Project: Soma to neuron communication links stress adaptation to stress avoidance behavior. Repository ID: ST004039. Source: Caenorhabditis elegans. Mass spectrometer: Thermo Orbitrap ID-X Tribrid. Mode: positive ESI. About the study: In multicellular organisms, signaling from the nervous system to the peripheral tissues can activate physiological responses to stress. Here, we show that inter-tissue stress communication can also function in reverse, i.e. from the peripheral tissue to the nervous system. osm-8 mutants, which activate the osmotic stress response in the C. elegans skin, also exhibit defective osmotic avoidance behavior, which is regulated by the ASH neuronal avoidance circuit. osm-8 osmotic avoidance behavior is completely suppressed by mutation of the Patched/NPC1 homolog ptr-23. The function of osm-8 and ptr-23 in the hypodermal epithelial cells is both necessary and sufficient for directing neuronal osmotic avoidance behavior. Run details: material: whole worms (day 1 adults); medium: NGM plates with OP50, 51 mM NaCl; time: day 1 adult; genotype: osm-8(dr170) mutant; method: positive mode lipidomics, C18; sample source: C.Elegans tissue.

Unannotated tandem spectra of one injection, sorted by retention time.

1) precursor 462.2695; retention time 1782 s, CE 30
59.0605 = 4041
88.1119 = 10000
97.0648 = 6880
99.0439 = 8486
109.1011 = 3816
123.0804 = 4702

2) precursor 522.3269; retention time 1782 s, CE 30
97.0648 = 10000
113.0594 = 6904
265.2481 = 5737
437.1222 = 5391

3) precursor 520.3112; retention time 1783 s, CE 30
88.1122 = 10000
113.0595 = 8501
185.2004 = 5454
204.0969 = 5420
235.1686 = 5229

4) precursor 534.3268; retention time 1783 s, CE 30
59.0602 = 10000
97.0644 = 7075
99.0444 = 7295
104.0263 = 7246
169.0842 = 6865
307.8998 = 6895

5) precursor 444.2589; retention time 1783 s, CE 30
55.0548 = 4219
86.0406 = 3936
88.1122 = 10000
153.0651 = 3647
202.2096 = 4612
269.8989 = 5444
345.2935 = 4353

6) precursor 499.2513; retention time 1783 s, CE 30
66.5548 = 10000
78.8437 = 9795
90.2103 = 9707
122.2660 = 9458
322.6145 = 9165
390.2477 = 8813

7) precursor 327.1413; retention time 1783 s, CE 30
92.9407 = 6499
93.9248 = 6909
123.0808 = 10000
223.9177 = 6953

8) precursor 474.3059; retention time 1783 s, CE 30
59.0603 = 10000
88.1119 = 7773
97.0642 = 4910
108.9319 = 5337

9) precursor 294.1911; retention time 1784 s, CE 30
63.2458 = 10000
88.5276 = 8970
94.0572 = 9131
112.9829 = 9707
164.5660 = 9521

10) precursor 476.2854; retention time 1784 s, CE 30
53.0572 = 6440
59.0602 = 6196
72.9314 = 6118
74.0962 = 10000
88.1121 = 6924
99.0437 = 7764
208.8737 = 5830
209.1714 = 6841
308.6883 = 6353
470.6742 = 5396

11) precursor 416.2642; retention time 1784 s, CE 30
59.0468 = 6074
74.0962 = 9771
88.1120 = 10000
102.1274 = 6323

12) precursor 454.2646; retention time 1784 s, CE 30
53.0558 = 7549
54.4891 = 8213
99.2140 = 8662
194.2060 = 9072
316.0277 = 7832
419.6133 = 10000

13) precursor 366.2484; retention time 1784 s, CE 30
60.7318 = 9165
65.2823 = 10000
101.2584 = 9648
244.1085 = 8813
324.2148 = 8804

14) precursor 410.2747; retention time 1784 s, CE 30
77.9617 = 8735
90.0850 = 9526
98.0264 = 8008
176.6189 = 10000

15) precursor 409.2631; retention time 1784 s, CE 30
51.0414 = 9043
54.8710 = 8281
59.4959 = 8359
97.0644 = 10000
146.0206 = 9512
226.6250 = 8906

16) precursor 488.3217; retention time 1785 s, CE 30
59.0604 = 6172
88.1122 = 10000
123.0804 = 6582
172.8481 = 6235

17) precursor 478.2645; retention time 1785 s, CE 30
59.0604 = 6958
82.9096 = 7666
88.1118 = 10000
97.0644 = 7007
99.0437 = 9189
136.9466 = 7344
214.9911 = 6968
286.7057 = 6802

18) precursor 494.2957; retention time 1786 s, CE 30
53.0191 = 6396
59.0606 = 10000
119.0265 = 7520
378.8631 = 7368

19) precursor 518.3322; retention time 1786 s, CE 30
59.0602 = 6069
88.1122 = 10000
123.0799 = 5122
313.3374 = 5132

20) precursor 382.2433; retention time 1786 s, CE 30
51.7112 = 7876
61.4511 = 10000
137.1322 = 8672
253.5200 = 8618

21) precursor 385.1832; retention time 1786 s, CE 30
50.8964 = 5420
88.1126 = 7192
97.0641 = 6377
109.0641 = 10000
142.9132 = 5752
331.2672 = 5962
350.0966 = 5405
364.9860 = 5835

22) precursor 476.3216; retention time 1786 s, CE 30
88.1122 = 10000
123.0803 = 8057
169.0856 = 5483
239.7319 = 4216
420.8803 = 4441
428.4328 = 4272

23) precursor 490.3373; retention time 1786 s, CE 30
59.0604 = 6133
88.1120 = 10000
92.9760 = 4065
113.0603 = 6807
123.0801 = 4819

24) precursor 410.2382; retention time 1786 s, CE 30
101.0603 = 10000
115.0762 = 9434
129.9308 = 7017
172.8988 = 7515

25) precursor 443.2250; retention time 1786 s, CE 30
55.2386 = 7764
59.0603 = 9248
109.3950 = 10000
156.8136 = 7861
170.5475 = 7920
193.2241 = 9199

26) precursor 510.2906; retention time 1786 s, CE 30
58.0631 = 8701
88.1120 = 10000
133.1685 = 8574
192.7872 = 8931

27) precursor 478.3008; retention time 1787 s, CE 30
97.0649 = 10000
113.0604 = 8931
116.8533 = 8110
338.2193 = 8672

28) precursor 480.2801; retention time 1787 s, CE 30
59.0606 = 10000
64.6068 = 6333
98.2690 = 6226
101.8947 = 6611
251.1902 = 5820

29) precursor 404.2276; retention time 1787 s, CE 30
74.0964 = 3379
87.1014 = 2262
88.1120 = 10000
99.0439 = 2612

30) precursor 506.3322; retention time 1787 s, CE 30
88.1119 = 10000
99.0442 = 6855
169.0862 = 5098
242.2329 = 3916
259.2287 = 4075
339.0663 = 3921
357.2502 = 3972
465.5566 = 4072

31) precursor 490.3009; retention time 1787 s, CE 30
59.0605 = 4363
88.1119 = 10000
97.0648 = 3901
123.0801 = 4558
238.2825 = 3401

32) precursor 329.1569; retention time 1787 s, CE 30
56.8167 = 5610
63.9862 = 5293
76.7967 = 6255
268.7322 = 5820
329.1581 = 10000

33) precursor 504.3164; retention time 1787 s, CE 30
59.0601 = 3799
88.1121 = 10000
111.0802 = 3384
124.0987 = 2888

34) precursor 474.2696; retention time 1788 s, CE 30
74.0485 = 5415
80.9165 = 4822
88.1120 = 10000
358.8127 = 5449

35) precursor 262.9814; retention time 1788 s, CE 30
104.9921 = 10000
132.1380 = 2239
150.9800 = 1731
169.0868 = 2347
227.1288 = 1761

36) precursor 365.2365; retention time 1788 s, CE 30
59.0603 = 9131
80.7407 = 9663
125.9151 = 10000
142.2492 = 8330
210.3556 = 7671

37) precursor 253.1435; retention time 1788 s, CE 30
73.7998 = 10000
87.6102 = 8667
121.3039 = 9380
159.0505 = 8760
238.9491 = 9219
249.2610 = 8213

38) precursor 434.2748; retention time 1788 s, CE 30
67.9708 = 3757
74.0963 = 10000
74.9920 = 3630
88.1122 = 8135
96.8684 = 3250
99.0442 = 4988
117.0783 = 3743
324.2852 = 3894

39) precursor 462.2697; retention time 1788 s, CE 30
61.9565 = 3242
64.0342 = 2947
88.1119 = 10000
97.0646 = 3032
99.0436 = 3489
102.1275 = 5342
372.0426 = 2913
405.1948 = 3032

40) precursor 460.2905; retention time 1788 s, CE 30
59.0601 = 4680
60.9726 = 3401
88.1119 = 10000
99.8756 = 3193
102.1284 = 3816

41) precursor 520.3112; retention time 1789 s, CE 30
88.1118 = 10000
99.0438 = 5356
100.9566 = 5581
165.9393 = 4756
215.2251 = 5054
360.9705 = 5181

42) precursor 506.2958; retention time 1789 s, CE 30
59.0605 = 3999
88.1122 = 10000
97.0646 = 6309
99.0439 = 5762
101.0593 = 4211
123.0810 = 5703
225.1938 = 3743

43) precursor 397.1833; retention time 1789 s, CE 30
58.2589 = 9897
110.7754 = 9272
123.0411 = 10000
170.5207 = 9136
332.5943 = 8721
387.4237 = 8389
393.0655 = 9458

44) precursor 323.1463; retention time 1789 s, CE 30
54.8902 = 7295
213.4332 = 6006
265.7064 = 6475
323.1438 = 10000

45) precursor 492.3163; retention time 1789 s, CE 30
88.1116 = 6504
97.0645 = 8599
99.0440 = 10000
128.0735 = 6094
208.0886 = 5942
248.0739 = 5991
295.9109 = 6919
324.1791 = 6045
363.1739 = 7280
474.2999 = 5762

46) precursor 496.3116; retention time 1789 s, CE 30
62.0569 = 8022
162.2018 = 8760
193.7663 = 9561
234.2732 = 10000
459.0525 = 9434

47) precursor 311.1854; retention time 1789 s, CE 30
63.0483 = 9014
85.9517 = 8110
90.7195 = 7881
137.0994 = 8994
163.7308 = 8242
195.6309 = 10000
252.3315 = 7646

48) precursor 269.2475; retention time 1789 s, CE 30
83.0855 = 10000
104.9920 = 9644
206.2570 = 7593

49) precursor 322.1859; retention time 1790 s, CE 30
52.0864 = 6465
65.6410 = 6328
65.6584 = 6475
75.0789 = 6631
99.0441 = 10000

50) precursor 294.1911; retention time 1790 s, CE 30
55.9255 = 7422
58.0551 = 7490
68.7476 = 8428
101.4925 = 8105
133.6812 = 9087
267.3201 = 10000

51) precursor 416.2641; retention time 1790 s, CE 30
55.9945 = 3435
59.0604 = 3794
88.1119 = 10000
109.1010 = 3931
123.0803 = 5103

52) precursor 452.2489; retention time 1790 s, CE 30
61.5276 = 9414
83.7211 = 10000
100.2818 = 9346
107.2937 = 8970
110.9981 = 8789
255.8281 = 8701

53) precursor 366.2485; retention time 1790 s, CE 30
97.1287 = 8418
203.7903 = 8755
326.8029 = 10000

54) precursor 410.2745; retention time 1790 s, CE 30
67.7480 = 9702
72.1353 = 9014
76.5512 = 9507
131.2926 = 8828
151.9821 = 8105
152.5756 = 8584
168.7866 = 8354
270.3640 = 8936
279.5518 = 9058
318.3194 = 10000
323.0073 = 9175

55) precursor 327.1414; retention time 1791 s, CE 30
63.0650 = 9585
88.9513 = 10000
103.9488 = 9106
141.0350 = 8350
206.8585 = 9019

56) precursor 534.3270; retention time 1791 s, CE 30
88.1119 = 9854
113.0590 = 7144
123.0803 = 10000
274.0659 = 7676
358.7360 = 6768

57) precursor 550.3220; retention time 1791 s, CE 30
66.2560 = 8086
76.5521 = 9111
112.7452 = 7402
124.6085 = 8232
203.6532 = 10000

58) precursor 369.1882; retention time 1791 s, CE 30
97.0652 = 6099
99.0449 = 5991
123.0814 = 7368
209.0786 = 10000

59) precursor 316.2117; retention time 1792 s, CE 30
53.0914 = 4731
72.8221 = 5396
111.0441 = 9614
111.0806 = 5342
316.2133 = 10000

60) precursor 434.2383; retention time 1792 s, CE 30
74.0963 = 6006
88.1118 = 10000
97.0645 = 8037
123.0799 = 5449
342.4115 = 5181
387.4416 = 5254

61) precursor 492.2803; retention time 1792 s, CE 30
59.0603 = 10000
84.6392 = 5181
119.6629 = 5752

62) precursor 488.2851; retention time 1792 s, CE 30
88.1121 = 10000
267.0634 = 3491
313.7258 = 4021
459.7769 = 3892

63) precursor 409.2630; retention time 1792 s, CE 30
98.2853 = 10000
102.5659 = 8472
134.6831 = 9165
198.2854 = 9033
236.6738 = 9575
259.1483 = 9644

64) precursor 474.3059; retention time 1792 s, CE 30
56.0599 = 4148
88.1119 = 10000
304.8023 = 4062
385.2451 = 3689

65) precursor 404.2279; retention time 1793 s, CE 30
62.9300 = 3921
63.8935 = 4324
88.1120 = 10000
123.0807 = 4468
148.0234 = 3838
149.8859 = 3958
169.0861 = 6572
173.9121 = 3738
219.1419 = 4058
256.8428 = 3601

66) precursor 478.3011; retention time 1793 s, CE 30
50.9999 = 6567
71.0854 = 6528
97.0647 = 10000
99.0441 = 8579
113.0593 = 6768
339.7784 = 6455
374.2108 = 6807
401.4888 = 6602

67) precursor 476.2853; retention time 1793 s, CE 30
74.0962 = 10000
97.0653 = 8608
97.7152 = 6421
205.0960 = 6616
279.3884 = 7393

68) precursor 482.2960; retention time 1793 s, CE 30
57.1831 = 10000
98.4899 = 7607
106.9119 = 9062
122.6778 = 7935
161.0755 = 7998
189.8182 = 7627

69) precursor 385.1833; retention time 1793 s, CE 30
97.0645 = 6938
109.0648 = 10000
218.1537 = 5850

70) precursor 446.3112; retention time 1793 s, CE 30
88.1120 = 10000
123.0805 = 3652
148.8254 = 3594
163.1735 = 2854
424.9287 = 2693

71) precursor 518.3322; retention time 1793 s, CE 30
88.1123 = 10000
128.0733 = 6479
171.1108 = 5898
421.8865 = 5859

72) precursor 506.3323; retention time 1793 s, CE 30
88.1119 = 10000
97.0650 = 5312
99.0444 = 3621
113.0591 = 3145
137.0959 = 3821

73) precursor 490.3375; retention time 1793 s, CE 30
59.0602 = 4504
88.1121 = 10000
119.0120 = 3179
270.0521 = 3979
277.2589 = 3269

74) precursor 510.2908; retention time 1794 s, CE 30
67.7098 = 7427
119.7087 = 10000
131.6398 = 8735
141.1520 = 8569
142.1923 = 7993
417.4828 = 9653
